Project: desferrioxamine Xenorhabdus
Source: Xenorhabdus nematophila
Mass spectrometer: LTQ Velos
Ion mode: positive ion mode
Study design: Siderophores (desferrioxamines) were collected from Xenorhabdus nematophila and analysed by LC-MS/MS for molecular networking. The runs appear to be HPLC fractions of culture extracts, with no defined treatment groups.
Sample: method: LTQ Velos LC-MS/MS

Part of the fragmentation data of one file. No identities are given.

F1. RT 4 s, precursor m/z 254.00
253.998:100 239.090:1 237.045:6 236.063:9 226.018:11 225.024:2 218.081:1 212.020:5 211.012:2 210.029:1 209.012:3 208.026:3 198.011:14 197.011:4 195.999:1 184.017:2 183.016:5 181.038:2 172.046:1 170.038:1 162.036:1 158.088:1 157.084:1 156.015:1 155.043:3 154.004:1 139.993:1 100.044:1

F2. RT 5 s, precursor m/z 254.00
253.998:100 239.090:1 237.047:6 236.066:9 226.015:11 225.030:2 218.078:1 212.022:5 211.015:1 210.025:1 209.012:3 208.021:3 198.010:14 197.010:4 184.015:2 183.020:5 181.042:2 180.010:1 172.045:1 170.039:1 162.032:1 158.024:1 157.064:1 156.007:1 155.036:3 154.002:1 139.990:1 100.044:1

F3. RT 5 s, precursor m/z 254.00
253.997:100 239.091:1 237.047:6 236.063:9 226.016:11 225.034:2 218.077:1 212.023:5 211.019:1 210.032:1 209.009:3 208.022:3 198.007:14 197.009:4 194.020:1 184.014:2 183.014:5 181.037:2 172.055:1 170.037:1 166.036:1 162.028:1 158.083:1 157.064:1 156.079:1 155.026:3 154.004:1 100.038:1

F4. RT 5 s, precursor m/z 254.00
239.096:10 237.049:41 236.063:65 226.010:74 225.029:12 218.075:9 212.018:32 211.020:10 210.038:9 209.007:22 208.021:21 198.001:100 197.007:26 196.003:5 194.014:6 184.013:14 183.009:33 181.027:15 172.053:9 170.039:10 166.028:6 162.025:6 158.064:6 157.074:9 156.008:8 155.017:19 154.004:8 100.035:6

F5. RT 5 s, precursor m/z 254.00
239.099:11 237.057:43 236.062:67 226.015:78 225.029:13 218.069:9 212.020:33 211.029:12 210.031:9 209.008:22 208.022:21 198.003:100 197.007:29 194.017:6 184.016:15 183.009:35 181.045:16 180.036:6 172.054:9 170.045:11 166.029:6 162.027:6 158.073:6 157.077:9 156.007:8 155.027:20 154.006:8 100.030:6

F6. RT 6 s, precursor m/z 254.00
239.099:11 237.053:43 236.056:67 226.014:77 225.027:12 218.069:10 212.020:34 211.026:11 210.028:9 209.004:22 208.019:21 198.004:100 197.005:29 196.018:6 194.087:6 184.014:15 183.012:35 181.046:17 180.036:6 172.046:10 170.051:11 166.022:7 162.031:6 157.073:9 156.022:9 155.023:20 154.000:9 100.029:7

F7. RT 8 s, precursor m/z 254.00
239.082:12 237.057:41 236.052:68 226.008:74 225.039:9 218.067:9 212.012:32 211.026:12 210.024:8 209.006:24 208.028:23 198.005:100 197.006:26 196.037:7 193.988:8 184.010:14 183.013:34 181.026:15 172.059:10 170.049:8 166.006:7 162.099:6 157.025:10 156.019:8 155.008:19 153.987:9 139.988:7 100.020:7

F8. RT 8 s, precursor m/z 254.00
239.089:12 237.061:40 236.059:67 226.009:72 225.029:10 218.067:10 212.027:32 211.023:12 210.027:8 209.008:23 208.033:22 198.007:100 197.008:24 196.039:7 193.990:7 184.012:13 183.017:34 181.021:14 172.061:9 170.039:8 166.084:6 162.099:6 157.022:10 156.024:8 155.010:18 153.992:9 139.989:6 100.018:7

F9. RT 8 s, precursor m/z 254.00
239.083:12 237.065:40 236.062:70 226.006:74 225.029:10 218.063:10 212.029:33 211.025:11 210.020:8 209.006:23 208.028:22 198.011:100 197.007:26 196.042:7 193.991:7 184.003:14 183.017:35 181.021:15 172.057:9 170.037:8 166.080:7 157.031:10 156.030:8 155.012:18 153.988:9 141.974:6 139.983:7 100.013:7

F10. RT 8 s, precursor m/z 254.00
239.083:12 237.066:40 236.065:68 226.007:72 225.035:10 218.067:11 212.032:34 211.031:11 210.021:8 209.009:22 208.027:22 198.014:100 197.012:26 196.029:7 194.003:7 184.016:14 183.018:35 181.021:16 172.056:8 170.053:8 166.086:6 162.100:6 157.038:10 156.028:8 155.019:18 153.994:9 139.982:6 100.013:7

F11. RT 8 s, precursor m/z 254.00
239.084:12 237.063:41 236.064:70 226.012:73 225.043:10 218.071:11 212.032:34 211.028:11 210.015:8 209.008:23 208.029:22 198.013:100 197.008:26 196.020:7 194.003:7 184.021:14 183.019:35 181.024:16 172.060:9 170.049:8 166.089:6 162.050:6 157.034:10 156.023:8 155.015:18 153.992:8 139.983:6 100.013:7

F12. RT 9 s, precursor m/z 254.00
239.087:13 237.068:42 236.067:73 226.015:76 225.044:10 218.074:11 212.032:34 211.027:11 210.009:8 209.011:23 208.035:23 198.016:100 197.022:28 196.027:7 194.098:7 184.021:14 183.023:35 181.029:15 172.065:9 170.062:9 166.088:6 162.051:6 157.105:10 156.024:8 155.018:19 153.999:9 139.980:6 100.013:7

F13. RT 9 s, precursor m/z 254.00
239.088:13 237.073:43 236.067:74 226.011:76 225.050:10 218.074:11 212.031:34 211.021:12 210.006:8 209.014:22 208.033:22 198.017:100 197.024:29 196.023:7 194.095:7 184.032:13 183.024:36 181.021:17 172.076:9 170.053:9 166.078:6 162.049:6 157.045:10 156.027:8 155.018:19 153.999:10 139.981:6 100.015:7

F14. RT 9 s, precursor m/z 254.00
239.082:12 237.068:42 236.064:72 226.005:73 225.019:10 218.073:10 212.023:35 211.023:13 210.012:8 209.010:22 208.029:21 198.017:100 197.019:27 196.017:7 194.094:7 184.032:14 183.019:35 181.017:16 172.070:9 170.054:9 166.020:6 157.041:10 156.108:8 155.011:19 154.067:9 142.031:6 140.054:6 100.014:7

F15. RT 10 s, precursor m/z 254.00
239.083:12 237.064:41 236.053:72 226.011:73 225.043:10 218.069:9 212.024:35 211.025:12 209.996:9 208.997:23 208.022:22 198.007:100 197.008:28 196.011:7 194.005:6 184.018:14 183.015:35 181.016:17 172.077:9 170.037:10 166.016:6 162.045:7 157.042:9 156.107:8 155.011:21 154.005:9 140.046:6 100.019:7

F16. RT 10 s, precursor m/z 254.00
239.077:13 237.066:42 236.053:73 226.010:76 225.042:11 218.064:9 212.023:35 211.030:12 210.007:10 209.002:23 208.020:22 198.004:100 197.012:29 196.006:7 193.998:6 184.018:14 183.013:36 181.015:18 180.009:6 172.072:10 170.028:10 166.021:7 162.049:7 157.038:9 156.108:7 155.005:21 154.003:10 100.079:7

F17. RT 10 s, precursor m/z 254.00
239.082:13 237.064:41 236.059:73 226.010:75 225.052:11 218.071:9 212.026:34 211.030:12 210.003:10 209.006:23 208.022:22 198.007:100 197.014:29 196.012:7 194.088:7 184.020:14 183.019:36 181.015:17 172.072:10 170.025:9 166.099:6 162.122:7 157.034:9 156.106:7 155.009:22 154.016:10 140.047:6 100.101:7

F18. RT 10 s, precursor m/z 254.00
239.079:12 237.068:40 236.059:70 226.003:76 225.029:10 218.069:9 212.026:34 211.023:12 210.012:10 209.004:23 208.015:22 198.008:100 197.009:29 196.006:7 193.998:6 184.017:14 183.009:37 181.015:18 180.022:6 172.090:11 170.019:9 166.097:6 162.044:7 157.034:9 156.107:7 155.008:22 154.019:9 100.016:7

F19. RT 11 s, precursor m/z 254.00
253.997:100 239.077:2 237.061:5 236.065:9 226.008:10 225.045:1 218.068:1 212.027:5 211.021:2 210.090:1 209.005:3 208.012:3 198.011:14 197.012:4 196.011:1 194.097:1 184.014:2 183.013:5 181.016:2 172.087:1 170.024:1 162.066:1 157.029:1 156.098:1 155.004:3 154.016:1 139.976:1 100.015:1

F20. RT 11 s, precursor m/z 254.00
253.997:100 239.071:2 237.066:5 236.068:9 226.005:11 225.029:2 218.072:1 212.024:5 211.093:2 210.082:1 209.000:3 208.014:3 198.014:14 197.013:4 196.002:1 194.097:1 184.008:2 183.007:5 181.019:2 172.090:2 170.017:1 162.064:1 157.030:1 156.068:1 155.087:3 154.014:1 139.975:1 100.108:1

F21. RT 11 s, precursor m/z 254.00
253.997:100 239.077:2 237.070:6 236.070:10 226.007:11 225.024:1 218.079:1 212.031:5 211.091:2 210.003:1 208.997:3 208.014:3 198.013:14 197.015:4 196.002:1 194.020:1 184.006:2 183.008:5 181.018:2 172.088:2 170.022:1 162.056:1 157.026:1 156.089:1 155.020:3 154.012:1 139.980:1 100.112:1

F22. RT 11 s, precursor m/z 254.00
239.077:14 237.069:41 236.061:71 226.006:79 225.025:11 218.155:9 212.030:35 211.086:13 210.006:9 208.995:21 208.011:21 198.012:100 197.013:29 195.997:8 194.022:7 184.012:13 183.009:38 181.014:17 172.074:11 170.018:9 162.053:7 157.022:9 156.076:7 155.029:21 154.006:9 142.080:7 139.968:6 100.115:7

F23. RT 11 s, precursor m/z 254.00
239.082:14 237.070:39 236.064:68 226.006:77 225.022:11 218.087:9 212.030:34 211.086:13 210.006:8 208.993:20 208.007:20 198.010:100 197.010:29 195.986:8 194.008:7 184.019:13 183.014:37 181.021:18 172.072:11 170.031:9 162.052:6 157.026:9 156.072:7 155.040:22 154.005:9 142.079:6 139.969:6 100.115:7

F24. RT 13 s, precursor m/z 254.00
239.077:16 237.063:40 236.069:68 226.007:80 225.062:11 218.162:8 212.033:34 211.093:13 210.008:8 209.002:22 208.014:21 198.007:100 197.000:31 196.001:7 194.078:7 184.007:14 183.018:39 181.019:15 180.016:7 172.054:11 170.024:9 166.110:7 162.072:7 157.021:8 155.033:20 154.001:9 142.018:7 100.036:7

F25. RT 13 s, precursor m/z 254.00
239.087:15 237.062:40 236.059:70 226.005:77 225.058:11 218.161:8 212.030:33 211.043:13 210.010:8 208.997:22 208.007:21 198.002:100 196.998:31 195.999:7 194.064:6 184.011:14 183.023:39 181.017:15 180.015:6 172.055:11 170.018:9 166.083:6 162.072:7 157.012:8 155.030:20 153.999:8 142.030:7 100.034:6

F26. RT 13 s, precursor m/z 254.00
239.091:15 237.060:40 236.064:71 226.007:77 225.055:10 218.155:8 212.036:34 211.043:13 210.005:8 209.005:23 208.013:22 198.005:100 197.004:32 196.000:7 193.994:7 184.008:14 183.023:38 181.015:15 172.062:11 170.020:9 166.027:6 162.074:7 157.012:8 156.015:6 155.028:19 154.000:8 142.023:7 100.094:7

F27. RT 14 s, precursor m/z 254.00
239.088:15 237.057:40 236.063:70 226.013:77 225.043:10 218.158:8 212.035:33 211.041:12 210.014:8 209.012:23 208.086:23 198.011:100 197.010:33 196.001:7 193.994:7 184.016:14 183.022:38 181.021:14 172.062:11 170.013:9 166.108:6 162.068:7 157.017:9 155.999:6 155.036:20 154.001:9 142.020:7 100.034:7

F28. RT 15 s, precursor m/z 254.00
239.081:14 237.059:44 236.061:70 226.015:77 225.023:11 218.053:8 212.033:31 211.040:13 210.012:7 208.996:23 208.012:24 198.012:100 197.006:33 196.002:7 194.061:6 184.012:14 183.014:38 181.999:6 181.019:12 172.058:10 169.997:8 162.077:6 158.089:7 157.024:8 156.071:6 155.025:23 154.020:10 100.032:6

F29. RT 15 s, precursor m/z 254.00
239.081:14 237.062:43 236.060:71 226.012:76 225.021:10 218.046:9 212.031:31 211.052:14 210.007:7 208.993:23 208.009:24 198.008:100 197.005:34 196.023:7 184.007:14 183.012:38 181.997:6 181.014:12 172.057:9 169.999:8 162.069:6 158.089:7 157.023:8 156.070:6 155.022:23 154.017:10 141.987:6 100.021:6

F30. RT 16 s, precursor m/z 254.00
239.064:14 237.048:42 236.052:77 226.004:76 224.917:11 218.045:9 212.023:31 211.039:13 209.993:7 208.995:22 208.000:23 198.004:100 197.002:31 196.008:7 194.034:6 184.009:16 183.008:38 181.011:14 172.052:9 169.979:8 162.056:6 158.085:6 157.000:9 156.053:7 155.014:22 154.006:9 140.071:6 100.011:6

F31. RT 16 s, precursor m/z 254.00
239.065:14 237.049:43 236.052:75 226.004:77 224.911:11 218.051:9 212.017:31 211.039:13 209.999:7 208.994:22 207.996:23 198.001:100 197.001:31 196.006:7 194.033:6 184.009:15 183.005:38 181.007:14 172.046:9 169.979:8 162.128:6 158.083:6 156.993:9 155.993:7 155.012:22 154.013:9 140.074:6 100.004:6

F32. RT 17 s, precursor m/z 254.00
239.077:14 237.048:42 236.048:73 226.013:80 225.043:10 218.072:9 212.028:31 211.045:12 210.012:8 209.004:22 207.995:22 197.995:100 196.999:31 195.988:8 194.075:7 184.006:15 183.014:38 181.012:14 172.051:10 170.056:8 166.117:6 162.046:6 156.995:7 155.994:6 155.007:21 154.007:9 140.065:6 100.009:6

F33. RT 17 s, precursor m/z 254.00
239.074:13 237.049:42 236.051:72 226.006:81 225.027:10 218.074:9 212.028:31 211.041:12 210.015:8 209.002:21 207.995:22 197.998:100 197.001:32 195.990:7 194.074:7 184.014:16 183.018:37 181.009:14 172.051:10 169.994:8 166.123:6 162.043:6 157.012:7 156.077:7 155.007:21 154.001:9 139.999:5 100.010:6

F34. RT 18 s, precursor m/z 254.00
239.074:13 237.052:41 236.055:70 226.011:78 225.046:10 218.071:9 212.025:30 211.046:11 210.006:8 208.996:21 207.999:20 197.999:100 197.005:31 195.988:6 194.072:6 184.016:15 183.020:36 181.010:13 172.047:10 169.997:8 166.120:6 162.030:6 157.009:7 156.075:6 155.008:21 153.999:8 139.982:6 100.005:6

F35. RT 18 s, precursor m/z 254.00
239.083:14 237.051:41 236.058:72 226.010:80 225.064:10 218.072:9 212.028:31 211.045:12 209.999:8 208.995:20 208.001:21 197.999:100 197.008:31 195.991:6 194.068:6 184.017:14 183.020:36 181.013:13 172.049:9 170.010:8 166.091:6 162.029:6 157.016:7 156.080:7 155.010:21 153.997:8 139.983:6 100.003:6

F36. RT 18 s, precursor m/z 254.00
239.088:13 237.065:41 236.063:70 226.012:80 225.055:11 218.073:8 212.033:31 211.042:12 210.000:7 208.997:20 208.016:19 198.001:100 197.010:31 196.007:6 194.073:6 184.018:15 183.023:36 181.076:13 180.064:6 172.054:9 170.013:8 162.035:6 157.020:7 156.057:7 155.015:20 154.009:8 139.988:5 100.007:7

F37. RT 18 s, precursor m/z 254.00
239.092:13 237.062:40 236.063:68 226.009:76 225.054:10 218.069:8 212.025:31 211.039:11 210.002:7 208.993:21 207.953:21 197.999:100 197.005:30 196.003:6 194.060:6 184.013:15 183.019:35 181.074:13 180.068:6 172.066:9 170.008:7 162.038:6 157.015:6 156.067:7 155.015:21 154.010:7 139.984:6 100.004:6

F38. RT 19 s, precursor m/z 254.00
239.097:13 237.062:40 236.061:69 226.006:77 225.067:11 218.067:8 212.027:31 211.032:11 210.004:7 208.994:21 208.001:20 197.998:100 197.004:31 195.995:6 193.986:6 184.012:17 183.016:35 181.026:13 180.067:5 172.070:9 170.011:7 166.112:5 162.043:7 157.091:7 156.072:7 155.016:20 154.006:7 100.007:7

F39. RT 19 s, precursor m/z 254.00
239.096:13 237.057:39 236.065:70 226.008:77 225.058:11 218.068:9 212.026:32 211.031:10 210.001:8 208.993:20 207.998:20 197.999:100 197.004:31 195.997:6 193.985:6 184.012:15 183.017:36 181.022:14 180.047:6 172.136:10 170.087:7 166.025:6 162.043:6 157.090:7 156.069:7 155.015:20 154.004:8 100.009:6

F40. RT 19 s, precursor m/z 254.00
239.096:13 237.065:42 236.064:72 226.010:78 225.059:11 218.068:9 212.032:32 211.034:10 210.012:8 208.995:20 207.999:21 197.999:100 197.009:32 195.999:6 194.061:6 184.014:16 183.021:37 181.021:15 180.048:6 172.141:10 170.085:7 162.038:6 158.089:6 157.084:8 156.069:7 155.015:20 154.008:8 100.007:6

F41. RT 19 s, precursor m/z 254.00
239.097:13 237.069:41 236.062:69 226.006:78 225.055:11 218.077:9 212.031:31 211.030:11 210.003:8 208.993:21 207.997:21 198.000:100 197.008:31 194.053:6 184.017:15 183.016:36 181.031:15 180.069:6 172.135:10 170.081:8 162.036:7 158.043:7 157.026:8 156.071:7 155.013:19 154.012:8 139.976:6 100.009:7

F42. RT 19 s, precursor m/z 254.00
239.091:13 237.069:42 236.062:69 226.006:78 225.050:10 218.077:8 212.028:30 211.030:11 210.003:8 208.996:20 207.997:20 197.999:100 197.008:31 193.978:6 184.015:15 183.018:37 181.028:15 180.062:6 172.140:10 170.080:7 162.040:7 158.047:6 157.029:8 156.091:7 155.016:19 154.008:7 139.974:6 100.004:7

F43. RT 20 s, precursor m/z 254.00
253.996:100 239.090:2 237.074:6 236.065:10 226.006:11 225.048:2 218.070:1 212.028:4 211.034:2 210.009:1 208.997:3 208.000:3 198.004:14 197.015:4 194.079:1 184.016:2 183.016:5 181.028:2 180.056:1 172.146:1 170.078:1 162.044:1 158.048:1 157.045:1 156.034:1 155.021:3 154.023:1 100.089:1

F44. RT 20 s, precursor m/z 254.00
239.092:13 237.070:41 236.062:71 226.008:78 225.046:10 218.071:8 212.027:33 211.039:14 210.017:8 208.996:22 208.003:22 198.003:100 197.017:31 194.074:7 184.017:14 183.018:36 181.029:13 180.053:6 172.128:10 170.007:8 162.044:6 158.035:6 157.043:8 156.034:7 155.017:20 154.022:8 140.048:6 100.089:7

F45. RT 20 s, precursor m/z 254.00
239.092:12 237.070:41 236.064:72 226.008:79 225.019:11 218.072:7 212.026:32 211.040:13 210.018:7 208.988:22 207.967:24 198.001:100 197.009:33 194.071:6 184.021:15 183.017:37 181.032:13 180.044:6 172.135:11 170.006:8 162.035:7 158.033:6 157.033:8 156.031:7 155.014:20 154.018:8 140.049:6 100.088:7

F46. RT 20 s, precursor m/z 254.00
239.090:13 237.068:40 236.057:70 226.010:77 225.011:11 218.067:7 212.023:31 211.035:13 210.030:8 208.985:21 207.976:23 198.000:100 197.011:33 196.009:6 194.074:6 184.017:15 183.017:35 181.032:13 180.042:6 172.140:11 170.077:8 162.051:8 157.026:8 156.031:7 155.012:20 154.035:8 140.051:6 100.089:7

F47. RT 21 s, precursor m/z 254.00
239.087:12 237.065:40 236.057:69 226.009:75 225.011:12 218.069:7 212.024:32 211.033:13 210.028:8 208.980:23 208.015:22 198.000:100 197.012:33 196.008:6 194.060:6 184.006:15 183.022:35 181.024:13 180.042:6 172.131:11 170.096:8 162.064:8 158.114:7 157.023:8 156.033:7 155.012:21 154.033:8 100.092:7

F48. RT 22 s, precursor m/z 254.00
239.070:13 237.055:38 236.054:64 226.007:70 225.035:10 218.071:8 212.016:32 211.026:13 210.014:7 208.977:21 207.949:21 198.004:100 197.007:28 195.992:6 184.110:15 183.008:35 181.005:13 180.022:6 172.068:12 170.012:8 166.052:7 162.043:7 157.088:7 156.011:7 155.012:20 154.030:9 139.983:6 100.024:7

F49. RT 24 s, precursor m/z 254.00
239.069:14 237.050:43 236.056:72 226.000:74 225.038:11 218.084:9 212.015:33 211.090:12 210.016:7 208.980:23 208.007:22 198.004:100 197.000:30 196.065:6 194.092:6 184.026:15 183.015:36 181.072:13 180.017:7 172.130:12 170.025:8 166.067:7 162.035:8 157.040:9 156.012:8 155.014:22 154.043:11 100.037:7

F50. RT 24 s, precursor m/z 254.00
239.067:13 237.050:42 236.053:74 225.998:73 225.034:12 218.089:9 212.010:33 211.086:13 210.011:7 208.978:23 208.007:22 198.000:100 196.997:29 195.980:6 194.071:6 184.090:16 183.013:37 181.071:12 180.101:7 172.127:11 170.015:8 166.062:7 162.035:7 157.030:9 156.015:8 155.014:21 154.036:10 100.030:7

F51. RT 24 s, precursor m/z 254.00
239.066:12 237.049:40 236.057:72 225.998:73 225.031:11 218.088:9 212.011:33 211.078:13 210.017:8 208.979:23 208.016:22 198.003:100 196.996:29 196.059:6 184.089:16 183.010:37 181.006:12 180.098:7 172.058:11 170.014:7 166.058:7 162.027:7 157.026:8 156.018:8 155.018:21 154.032:10 139.977:6 100.035:8
